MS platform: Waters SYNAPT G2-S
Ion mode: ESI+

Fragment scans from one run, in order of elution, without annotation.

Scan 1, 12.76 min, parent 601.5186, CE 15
strong (>30%): 265.2534 308.7669 467.2009 601.5128
medium (5-30%): 109.1039 111.1142 121.0999 318.2520 528.4790 586.8213

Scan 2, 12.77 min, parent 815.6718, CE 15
strong (>30%): 521.4561 815.6654
medium (5-30%): 237.2310 436.6875 489.3548 519.4342 547.4641 547.4764 575.5027 664.6289

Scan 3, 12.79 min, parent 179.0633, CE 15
strong (>30%): 105.0537 124.0595 127.0151 133.0926 136.0206 138.1069 167.0721
medium (5-30%): 108.0708 140.0245 152.0643

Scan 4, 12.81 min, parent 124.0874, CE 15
strong (>30%): 124.0894
medium (5-30%): 109.0774 112.8927

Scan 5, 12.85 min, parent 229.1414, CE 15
strong (>30%): 123.0562 131.0742 148.0874 160.0882 172.1073 174.1300 188.1046 189.1106
medium (5-30%): 132.0795 135.0940

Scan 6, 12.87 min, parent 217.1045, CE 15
strong (>30%): 100.9834 105.0464 125.0938 171.1029 174.0229 188.7900 201.1003 202.0787 202.1212 217.1059

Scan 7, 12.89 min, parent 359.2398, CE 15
strong (>30%): 359.2398
medium (5-30%): 221.1418 235.1467 263.0939 319.1715
weak (<5%): 236.8289 267.1408 268.3022 319.1888

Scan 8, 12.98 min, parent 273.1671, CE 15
strong (>30%): 134.0721 273.1667
medium (5-30%): 108.0803 147.0923 154.0749 179.1207 180.0814 188.1053 189.1139 202.0981

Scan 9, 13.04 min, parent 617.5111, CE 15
strong (>30%): 123.0417 169.1221 231.9770 435.2719 449.3555 617.5113
medium (5-30%): 109.1017 118.0769 349.1762 515.1547

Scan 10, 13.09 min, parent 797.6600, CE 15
strong (>30%): 797.6605
weak (<5%): 386.6507 515.4097 532.1282 542.4155 542.4965 543.4299 589.7300 644.2662 653.5375

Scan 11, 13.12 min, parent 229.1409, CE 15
strong (>30%): 147.0915 148.0889 177.0791 187.0907 212.1229 213.1090 229.1426
medium (5-30%): 142.0620 159.0902 215.1286

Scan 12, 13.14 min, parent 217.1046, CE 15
strong (>30%): 105.0716 107.9252 117.0542 123.0593 146.8954 152.1535 159.0664 159.0902 165.1461 173.0700

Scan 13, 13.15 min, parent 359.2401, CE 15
strong (>30%): 359.2379
medium (5-30%): 244.2116 268.2978 336.0045 348.8661
weak (<5%): 161.0209 210.7710 240.9091 249.0641 251.0997

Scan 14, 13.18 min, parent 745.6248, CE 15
strong (>30%): 745.6249
medium (5-30%): 461.3633 696.2676
weak (<5%): 109.1037 264.2647 462.3605 519.4292 541.5409 581.9155 743.6136

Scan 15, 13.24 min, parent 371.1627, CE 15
strong (>30%): 106.0679 119.0865 146.0966 158.0595 164.9308 250.9712 256.7167 259.0911 331.2249 371.1609

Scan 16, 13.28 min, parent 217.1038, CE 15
strong (>30%): 105.0891 130.0652 132.0809 150.0190 154.0802 156.9884 157.9281 185.1349 194.0838 206.1898

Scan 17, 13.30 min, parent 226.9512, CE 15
strong (>30%): 123.0914 131.0590 132.0791 148.0841 156.0696 172.0874 186.0627 189.1129
medium (5-30%): 171.0700 171.0967

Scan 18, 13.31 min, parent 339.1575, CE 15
strong (>30%): 124.0887 150.0733 173.0685 215.0974 239.0842 240.1193 294.1523 300.1272 326.9669 339.1625

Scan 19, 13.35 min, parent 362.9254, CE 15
strong (>30%): 119.0640 136.0880 160.1096 171.9989 185.0973 221.7725 235.1065 266.1443 283.1591 322.1859

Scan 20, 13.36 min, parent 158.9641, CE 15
strong (>30%): 108.0016 108.0413 115.0445 116.9906 143.0672 150.8670 152.8321

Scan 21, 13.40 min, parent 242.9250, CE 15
strong (>30%): 101.9497 114.9568 116.9307 141.9231 142.8744 158.8916 159.9322 162.9218 162.9812 178.9964

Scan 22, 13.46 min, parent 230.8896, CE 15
strong (>30%): 132.9025 148.9143 150.9130
medium (5-30%): 131.9081 134.9053 141.9037 168.9243 177.1158 188.8954 203.0855

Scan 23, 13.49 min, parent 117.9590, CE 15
strong (>30%): 109.3700

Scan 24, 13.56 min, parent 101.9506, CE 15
strong (>30%): 100.4066

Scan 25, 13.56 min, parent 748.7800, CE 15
strong (>30%): 185.1299 650.5533 659.6799 698.0253 698.0566 716.6041 718.1545 734.8684 742.7698 744.4207

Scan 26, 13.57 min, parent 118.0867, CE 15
strong (>30%): 118.0872
medium (5-30%): 112.0583

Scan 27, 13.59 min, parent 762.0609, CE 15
strong (>30%): 378.6786 621.7964 697.0460 713.3741 726.0797 731.6002 733.9011 739.9126 758.0486 760.2292

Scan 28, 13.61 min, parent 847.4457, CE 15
strong (>30%): 302.6731 571.6809 843.5563
medium (5-30%): 382.8650 596.9683 643.4041 698.7500 805.3250 843.9397 844.1104

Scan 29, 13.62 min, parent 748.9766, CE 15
strong (>30%): 339.6987 418.4347 506.1315 551.3024 648.5394 650.9937 684.5325 731.4951 737.9186 739.3786

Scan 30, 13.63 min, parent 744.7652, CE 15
strong (>30%): 129.1005 329.4015 524.2397 589.8326 654.3651 719.5534 719.7098 719.8798 739.3607 741.2339

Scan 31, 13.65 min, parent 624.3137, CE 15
strong (>30%): 214.0957 313.2288 442.3446 590.8179 596.0062 611.3735 621.9913
medium (5-30%): 129.1057 427.2305 559.7139

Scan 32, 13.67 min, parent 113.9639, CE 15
strong (>30%): 105.4349
medium (5-30%): 102.1005 103.0063 103.8473 104.3915 112.2827

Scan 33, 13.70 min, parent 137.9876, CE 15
strong (>30%): 120.0479

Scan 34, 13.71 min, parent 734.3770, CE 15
strong (>30%): 110.0718 112.0857 139.0598 165.0682 203.0659 294.1421 612.6018 627.0094 661.7573 696.1482

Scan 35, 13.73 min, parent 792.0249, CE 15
strong (>30%): 129.1035 169.0585 283.1765 298.1729 542.7983 611.4093 644.8305 654.3159 668.6281 758.8535

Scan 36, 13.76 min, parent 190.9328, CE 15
strong (>30%): 104.9574 111.9697 112.9565 131.0841 132.9035 133.9020 134.0869 135.0447
medium (5-30%): 138.9626 150.9145

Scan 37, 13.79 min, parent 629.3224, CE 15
strong (>30%): 169.0962 288.0332 376.2241 385.2382 481.9916 487.3275 563.1656 591.3337 597.1299 606.3509

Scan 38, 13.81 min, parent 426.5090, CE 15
strong (>30%): 170.9204 240.9524 264.8013 299.6800 326.8035 329.0684 352.0566 365.2614 382.7128 413.1004

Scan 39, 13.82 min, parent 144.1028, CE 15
strong (>30%): 101.9807

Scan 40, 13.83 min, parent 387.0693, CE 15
strong (>30%): 129.1014 204.8561 220.8820 238.8948 249.8369 265.8376 296.1480 311.2288 311.8352 381.1935

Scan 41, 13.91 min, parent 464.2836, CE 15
strong (>30%): 237.1386 306.3192 325.7940 327.8114 343.8080 355.8190 359.7731 361.8112 366.2088 452.4799

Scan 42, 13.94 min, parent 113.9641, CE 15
strong (>30%): 103.2182 106.9800

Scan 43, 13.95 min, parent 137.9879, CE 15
strong (>30%): 119.7003

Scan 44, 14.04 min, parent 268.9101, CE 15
strong (>30%): 148.9252 158.9302 174.9017 182.9390 192.8727 196.0831 199.9305 211.8777 212.8810 228.8950

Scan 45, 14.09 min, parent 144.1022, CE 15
strong (>30%): 104.0080 120.0863 144.1013

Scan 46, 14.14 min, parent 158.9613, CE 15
strong (>30%): 112.0219 121.9592 123.0340 123.8300 138.1333 148.1750 150.1207 152.8321 152.8403

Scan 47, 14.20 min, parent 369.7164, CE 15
strong (>30%): 177.1633 188.8403 190.1518 239.8878 266.7413 277.8361 278.8315 287.8452 287.8511 294.8290

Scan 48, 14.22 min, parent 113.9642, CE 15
strong (>30%): 101.6708 104.9062 107.7840

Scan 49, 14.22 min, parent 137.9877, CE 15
strong (>30%): 111.9950 115.4802

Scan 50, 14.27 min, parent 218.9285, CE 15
strong (>30%): 111.8409 118.9195 131.1504 132.9050 141.9838 145.8783 151.9227 155.8812 161.0117 200.9545

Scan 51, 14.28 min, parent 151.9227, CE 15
strong (>30%): 118.9203 131.9752

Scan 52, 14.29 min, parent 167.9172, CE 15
strong (>30%): 115.9680 116.9950 124.0153 128.8298 143.0847 152.0629 154.0757

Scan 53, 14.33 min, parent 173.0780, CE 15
strong (>30%): 101.9366 112.9571 116.9658 130.9253 131.9313 152.9516 161.9599

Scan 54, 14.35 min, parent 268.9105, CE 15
strong (>30%): 150.9158 166.9336 187.8534 192.8703 197.7798 210.8798 226.7399 228.8960
medium (5-30%): 143.9593 242.1802

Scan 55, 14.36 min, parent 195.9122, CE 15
strong (>30%): 111.0368 113.9641 120.9536 132.9062 134.9584 138.9532 138.9650 150.9131 166.8668 185.1225

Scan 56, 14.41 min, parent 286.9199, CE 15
strong (>30%): 209.8736
medium (5-30%): 192.8710 203.8679 210.8726 211.8445 211.8712 227.8835 228.8819 228.9215 246.8969

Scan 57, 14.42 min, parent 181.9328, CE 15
strong (>30%): 107.9805 124.1636 138.9122 141.9591 154.8630 160.9424 167.0419 176.0662 179.8398

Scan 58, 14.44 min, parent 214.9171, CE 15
strong (>30%): 118.9207 132.9046 133.9144 134.9431 135.0523 136.9255 136.9306 145.1034 168.9215 179.9348

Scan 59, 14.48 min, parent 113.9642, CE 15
strong (>30%): 101.8539 105.5819 109.1490

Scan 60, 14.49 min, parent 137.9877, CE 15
strong (>30%): 119.0597

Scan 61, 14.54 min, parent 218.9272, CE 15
strong (>30%): 118.9213 120.9554 136.9314 150.8571 177.9629
medium (5-30%): 100.9153 105.0714 151.9237 197.0424 210.0872

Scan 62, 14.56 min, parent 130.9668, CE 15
strong (>30%): 109.0011 125.4240

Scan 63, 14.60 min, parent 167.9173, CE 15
strong (>30%): 107.0441 125.8384 128.0578 129.1086 130.0008 139.0163 144.8970 157.1290 158.0492 166.0675

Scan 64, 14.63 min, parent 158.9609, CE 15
strong (>30%): 115.9955 130.9016 131.0450

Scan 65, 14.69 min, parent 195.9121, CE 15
strong (>30%): 113.9646 118.9191 121.9556 138.9637 140.9608
medium (5-30%): 105.9589 116.9322 121.1461 127.0569 166.9581

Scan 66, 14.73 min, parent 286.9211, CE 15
strong (>30%): 192.8723 209.8741
medium (5-30%): 161.0312 210.8827 211.8787 219.0907 227.8872 243.1871 245.8974 247.8754

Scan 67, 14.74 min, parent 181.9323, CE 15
strong (>30%): 110.9049 116.9749 123.0441 128.0591 138.1461 139.9671 149.9056

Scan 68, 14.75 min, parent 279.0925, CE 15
strong (>30%): 201.0417 201.0479 205.8537 210.8957 213.8888 217.8746 227.8843
medium (5-30%): 116.9319 153.9201 175.8741

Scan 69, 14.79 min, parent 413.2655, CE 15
strong (>30%): 220.9095 228.8519 235.8941 247.8167 265.8096 321.7904 329.8538 333.2662 387.8194 413.2689

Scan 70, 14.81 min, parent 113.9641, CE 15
strong (>30%): 104.7135

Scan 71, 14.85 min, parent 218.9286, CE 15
strong (>30%): 115.0541 118.9214 132.9044 133.9828 136.9304 140.9315 144.9102 169.9341 176.1001 190.9222

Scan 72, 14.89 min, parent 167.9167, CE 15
strong (>30%): 139.4581 149.5204
medium (5-30%): 117.0709

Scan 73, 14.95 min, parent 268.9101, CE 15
strong (>30%): 120.9543 129.8591 166.9325 168.9298 174.8961 197.7681 210.8799 226.9243 229.9707 262.3181

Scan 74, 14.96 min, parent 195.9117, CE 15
strong (>30%): 118.9194 120.9546 138.9548 138.9662 157.1033
medium (5-30%): 108.0540 117.9321 128.9026 139.9520 156.9746

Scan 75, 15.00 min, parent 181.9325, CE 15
strong (>30%): 127.0204 135.1123 152.8854 158.0402 161.8313 176.8341 177.0179
